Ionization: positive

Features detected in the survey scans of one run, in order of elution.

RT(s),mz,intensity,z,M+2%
1015,533.366,6.3e1,-,-
1015,692.686,5.3e1,-,-
1015,542.436,1.4e2,-,-
1015,583.489,9.3e1,-,-
1015,407.331,8.5e1,-,-
1015,678.664,7.9e1,-,-
1015,851.246,6.9e1,-,-
1015,354.283,6.4e1,-,-
1015,834.245,4.7e1,-,-
1015,349.281,4.2e1,-,-
1016,424.365,1.2e2,-,-
1016,452.398,1.1e2,-,-
1016,676.651,8.7e1,-,-
1016,540.543,8.1e1,-,-
1016,852.252,7.0e1,-,-
1016,660.496,6.9e1,-,-
1016,671.576,6.9e1,-,-
1016,422.364,6.5e1,-,-
1016,667.539,6.2e1,-,-
1016,597.596,5.5e1,-,-
1016,834.229,4.8e1,-,-
1016,718.705,4.2e1,-,-
1016,556.571,4.0e1,-,-
1016,455.393,1.4e2,-,-
1016,613.517,1.2e2,-,-
1016,411.354,8.8e1,-,-
1016,471.359,8.5e1,-,-
1016,429.316,8.0e1,-,-
1016,460.361,7.7e1,-,-
1016,663.643,6.8e1,-,-
1016,397.328,6.5e1,-,-
1016,745.580,5.7e1,-,-
1016,864.264,4.2e1,-,-
1017,700.581,1.3e2,-,-
1017,850.252,1.1e2,-,-
1017,515.411,1.0e2,-,-
1017,495.445,8.5e1,-,-
1017,500.396,6.6e1,-,-
1017,638.538,6.6e1,-,-
1017,409.349,5.2e1,-,-
1017,561.461,1.3e2,-,-
1017,518.446,9.4e1,-,-
1017,664.664,9.0e1,-,-
1017,644.480,6.7e1,-,-
1017,427.379,6.3e1,-,-
1017,369.309,5.7e1,-,-
1017,920.729,5.7e1,-,-
1017,313.231,5.4e1,-,-
1017,363.288,4.2e1,-,-
1018,424.359,1.2e2,-,-
1018,670.579,1.1e2,-,-
1018,611.508,9.0e1,-,-
1018,553.539,8.0e1,-,-
1018,716.559,6.9e1,-,-
1018,336.284,4.5e1,-,-
1018,520.467,1.1e2,-,-
1018,623.611,9.5e1,-,-
1018,405.309,9.1e1,-,-
1018,663.474,9.0e1,-,-
1018,666.667,8.6e1,-,-
1018,697.584,8.2e1,-,-
1018,368.302,6.1e1,-,-
1018,383.327,5.1e1,-,-
1018,702.680,4.8e1,-,-
1019,542.427,1.2e2,-,-
1019,494.439,1.2e2,-,-
1019,504.430,9.8e1,-,-
1019,635.594,9.3e1,-,-
1019,497.389,8.7e1,-,-
1019,597.482,8.7e1,-,-
1019,550.178,8.3e1,-,-
1019,658.631,8.3e1,-,-
1019,469.328,4.6e1,-,-
1019,546.472,1.1e2,-,-
1019,417.301,8.2e1,-,-
1019,365.287,3.1e1,-,-
1020,769.497,1.2e2,-,-
1020,765.528,1.1e2,-,-
1020,273.166,9.6e1,-,-
1020,789.468,8.6e1,-,-
1020,727.601,6.1e1,-,-
1020,530.442,9.0e1,-,-
1020,744.579,8.4e1,-,-
1021,459.356,1.4e2,-,-
1021,607.568,1.1e2,-,-
1021,415.297,1.0e2,-,-
1021,472.371,5.1e1,-,-
1021,556.440,1.3e2,-,-
1021,670.568,1.2e2,-,-
1021,664.656,9.8e1,-,-
1021,691.649,6.5e1,-,-
1021,695.579,6.5e1,-,-
1021,832.232,6.4e1,-,-
1021,569.573,5.7e1,-,-
1021,215.122,3.9e1,-,-
1022,659.526,1.3e2,-,-
1022,403.301,9.0e1,-,-
1022,690.667,7.9e1,-,-
1022,544.460,7.7e1,-,-
1022,643.566,7.7e1,-,-
1022,707.180,5.8e1,-,-
1022,584.603,4.3e1,-,-
1022,427.294,3.9e1,-,-
1022,464.398,1.3e2,-,-
1022,411.357,8.6e1,-,-
1022,658.619,8.2e1,-,-
1022,712.618,8.0e1,-,-
1022,717.232,7.6e1,-,-
1022,516.434,7.6e1,-,-
1022,718.227,5.9e1,-,-
1022,686.650,5.8e1,-,-
1022,434.362,5.6e1,-,-
1023,591.526,1.3e2,-,-
1023,521.463,1.3e2,-,-
1023,492.428,1.3e2,-,-
1023,533.461,1.1e2,-,-
1023,640.539,1.1e2,-,-
1023,660.625,1.0e2,-,-
1023,712.609,1.0e2,-,-
1023,436.375,9.3e1,-,-
1023,422.359,6.3e1,-,-
1023,788.611,6.3e1,-,-
1023,661.645,5.6e1,-,-
1023,730.567,5.2e1,-,-
1023,625.631,4.7e1,-,-
1023,689.671,4.6e1,-,-
1023,352.305,4.5e1,-,-
1023,906.713,4.3e1,-,-
1023,438.381,1.3e2,-,-
1023,466.408,1.3e2,-,-
1023,509.461,1.0e2,-,-
1023,595.593,9.6e1,-,-
1023,635.617,9.4e1,-,-
1023,728.596,9.2e1,-,-
1023,433.347,9.0e1,-,-
1023,500.404,8.4e1,-,-
1023,688.498,5.2e1,-,-
1023,384.335,5.0e1,-,-
1024,655.545,1.2e2,-,-
1024,545.460,1.1e2,-,-
1024,421.345,1.0e2,-,-
1024,596.488,1.0e2,-,-
1024,611.503,1.0e2,-,-
1024,321.313,9.7e1,-,-
1024,502.407,9.6e1,-,-
1024,518.448,9.6e1,-,-
1024,669.562,9.5e1,-,-
1024,698.610,9.2e1,-,-
1024,526.534,8.9e1,-,-
1024,707.486,5.4e1,-,-
1024,702.690,5.0e1,-,-
1024,382.322,4.6e1,-,-
1024,418.324,4.5e1,-,-
1024,730.707,4.4e1,-,-
1024,467.415,1.3e2,-,-
1024,610.610,1.3e2,-,-
1024,568.472,1.2e2,-,-
1024,228.195,1.2e2,-,-
1024,515.415,1.2e2,-,-
1024,699.594,1.1e2,-,-
1024,476.401,1.1e2,-,-
1024,525.416,9.8e1,-,-
1024,411.351,9.7e1,-,-
1024,746.557,8.4e1,-,-
1024,511.484,7.3e1,-,-
1024,717.556,5.6e1,-,-
1024,755.636,5.2e1,-,-
1025,366.315,1.2e2,-,-
1025,530.435,1.2e2,-,-
1025,525.502,1.0e2,-,-
1025,490.419,1.0e2,-,-
1025,641.531,9.8e1,-,-
1025,544.453,9.4e1,-,-
1025,495.451,9.1e1,-,-
1025,460.363,8.1e1,-,-
1025,354.286,7.0e1,-,-
1025,716.548,6.6e1,-,-
1025,406.320,6.0e1,-,-
1025,291.251,5.5e1,-,-
1025,934.731,4.1e1,-,-
1025,493.435,1.3e2,-,-
1025,621.587,1.3e2,-,-
1025,554.555,1.2e2,-,-
1025,478.417,1.2e2,-,-
1025,671.550,9.5e1,-,-
1025,448.371,8.5e1,-,-
1025,446.337,8.4e1,-,-
1025,514.422,8.4e1,-,-
1025,663.631,7.4e1,-,-
1025,790.593,6.4e1,1,-
1025,377.308,5.6e1,-,-
1025,569.590,5.3e1,-,-
1025,336.292,5.1e1,-,-
1026,619.574,1.3e2,-,-
1026,662.638,1.3e2,-,-
1026,508.465,1.3e2,-,-
1026,509.469,1.1e2,-,-
1026,474.381,9.0e1,-,-
1026,672.638,7.8e1,-,-
1026,705.526,7.4e1,-,-
